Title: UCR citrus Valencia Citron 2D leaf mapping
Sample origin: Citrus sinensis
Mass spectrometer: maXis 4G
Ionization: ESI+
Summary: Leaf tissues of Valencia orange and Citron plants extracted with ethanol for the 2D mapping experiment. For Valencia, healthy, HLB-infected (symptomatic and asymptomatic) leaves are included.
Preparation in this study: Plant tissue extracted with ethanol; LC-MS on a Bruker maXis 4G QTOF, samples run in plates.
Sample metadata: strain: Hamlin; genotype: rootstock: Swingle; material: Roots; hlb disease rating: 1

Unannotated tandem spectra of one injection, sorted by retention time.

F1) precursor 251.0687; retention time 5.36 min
251.0683/1000 168.1899/6

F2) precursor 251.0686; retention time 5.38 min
251.0691/1000

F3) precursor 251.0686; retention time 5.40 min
251.0690/1000

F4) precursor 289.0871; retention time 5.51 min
275.0763/1000 266.0714/833 229.0867/277 257.0648/269 251.0678/138 175.0402/103 269.0771/86 248.0609/57 276.0849/56 211.0761/53

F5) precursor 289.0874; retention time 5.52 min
275.0760/1000 266.0704/678 229.0877/238 251.0692/191 257.0685/172 276.0788/69 175.0372/60 278.0797/60 187.0410/52 269.0786/51

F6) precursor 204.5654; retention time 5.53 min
193.0607/1000 161.0388/924 192.0335/924 169.0243/496 167.0827/420 146.0018/302 201.0535/286 161.1354/269 171.0448/269 181.0288/269

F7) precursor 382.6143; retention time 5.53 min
371.1061/1000 266.0722/636 380.1095/585 275.0758/356 229.0873/230 303.0559/212 257.0649/191 372.1072/163 362.1021/159 285.0458/131

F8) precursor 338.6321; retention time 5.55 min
337.1067/1000 158.0128/333 176.0257/327 98.9743/198 116.9865/190 134.9983/179 234.0891/177 265.0883/171 140.0043/137 143.0881/113

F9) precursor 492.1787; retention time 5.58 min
264.0994/1000 282.1132/206 251.0688/165 229.0868/145 265.1040/117 269.0793/52 378.1114/50 489.2268/46 261.1833/38 395.1107/33

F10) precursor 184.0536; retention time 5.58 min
170.0421/1000 179.0490/576 161.0347/531 152.0310/384 182.0523/251 184.0535/181 159.9707/157 160.9964/131 181.0480/117 171.0797/104

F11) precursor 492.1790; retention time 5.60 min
264.1012/1000 489.2259/247 251.0683/235 282.1114/211 265.1034/173 490.2231/120 445.2378/59 269.0757/53 252.0746/45 229.0863/40

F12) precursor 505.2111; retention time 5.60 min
264.1005/1000 282.1118/317 265.1027/203 278.0763/123 251.0648/59 272.0570/55 245.0586/45 229.0903/44 259.0961/44 244.0648/43

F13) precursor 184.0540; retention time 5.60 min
170.0415/1000 161.0389/647 105.0334/551 182.0529/503 179.0489/259 184.0511/231 173.0459/163 133.0401/155 152.0312/131 133.9810/126

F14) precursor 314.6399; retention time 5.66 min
240.1108/1000 257.0823/430 249.1162/413 206.0817/236 262.1037/203 187.0379/184 271.1117/164 215.0338/135 215.0822/130 149.0603/122

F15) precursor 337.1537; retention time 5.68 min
337.1568/1000 335.1315/47 235.0623/34 254.0343/31 299.1248/29 274.1181/28 257.0587/26 210.0756/26 219.0795/26 288.0605/26

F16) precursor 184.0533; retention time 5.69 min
170.0420/1000 161.0381/953 179.0442/554 184.0545/439 152.0302/342 142.9866/230 182.0553/209 169.0264/173 128.0599/147 115.0525/140

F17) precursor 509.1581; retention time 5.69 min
281.0791/1000 299.0877/286 251.0676/257 282.0799/170 266.0680/127 386.1138/97 119.0862/81 491.1414/81 303.0544/76 269.0774/70

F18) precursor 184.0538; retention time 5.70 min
170.0426/1000 161.0364/949 179.0482/266 182.0515/187 162.0033/154 152.0325/129 173.0484/114 170.1424/104 168.0574/99 105.0411/96

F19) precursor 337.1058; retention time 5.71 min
337.1066/1000 229.0896/81 335.0796/63 308.9123/58 236.8865/52 312.9350/52 317.0982/48 172.0888/47 325.1415/47 330.9290/44

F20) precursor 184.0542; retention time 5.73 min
161.0370/1000 170.0409/847 179.0481/511 159.9716/287 173.0516/183 182.0510/160 128.9826/127 184.0539/119 152.0300/108 175.0247/104

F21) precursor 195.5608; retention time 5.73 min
170.0420/1000 193.0589/458 161.0363/297 179.0467/297 182.0513/204 152.0334/156 181.0903/134 174.9742/79 173.0420/62 184.0545/62

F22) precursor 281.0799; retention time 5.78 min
281.0801/1000 266.1582/6

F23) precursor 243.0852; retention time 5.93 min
175.0379/1000 189.0551/348 227.0762/298 232.0773/246 217.0900/227 97.9891/188 85.0672/168 113.9659/166 215.0730/163 189.0205/133

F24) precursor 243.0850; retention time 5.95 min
189.0565/1000 131.0504/612 175.0414/387 203.0711/201 215.0681/201 201.0560/196 188.0491/158 203.0409/153 208.0862/148 134.0103/144

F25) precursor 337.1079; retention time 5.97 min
310.0714/1000 337.1038/997 325.0973/353 284.0565/180 308.0897/132 324.0927/105 282.0798/101 265.0721/59 335.1854/54 259.1006/52

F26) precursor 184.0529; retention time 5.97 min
170.0437/1000 182.0502/882 161.0379/848 179.0485/832 152.0304/416 162.0387/320 159.9666/281 84.9591/259 141.9604/259 128.0658/242

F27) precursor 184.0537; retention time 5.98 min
170.0429/1000 161.0377/892 179.0480/777 152.0364/293 159.9691/179 131.9753/129 142.0446/109 117.9824/100 155.0591/100 141.9572/94

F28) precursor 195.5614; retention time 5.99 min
170.0406/1000 193.0601/931 161.0372/865 179.0479/616 152.0280/305 184.0515/127 182.0524/123 174.9758/121 173.0441/113 169.0639/101

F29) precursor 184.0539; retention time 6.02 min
170.0420/1000 179.0493/926 161.0367/529 133.0425/355 113.9644/306 155.0906/223 177.9796/223 175.0409/149 152.0285/145 165.0885/141

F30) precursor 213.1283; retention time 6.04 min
213.1259/1000 171.0799/158 198.1091/133 185.0975/129 157.0621/111 145.0637/102 185.0221/86 185.0644/82 172.0500/80 172.0941/76
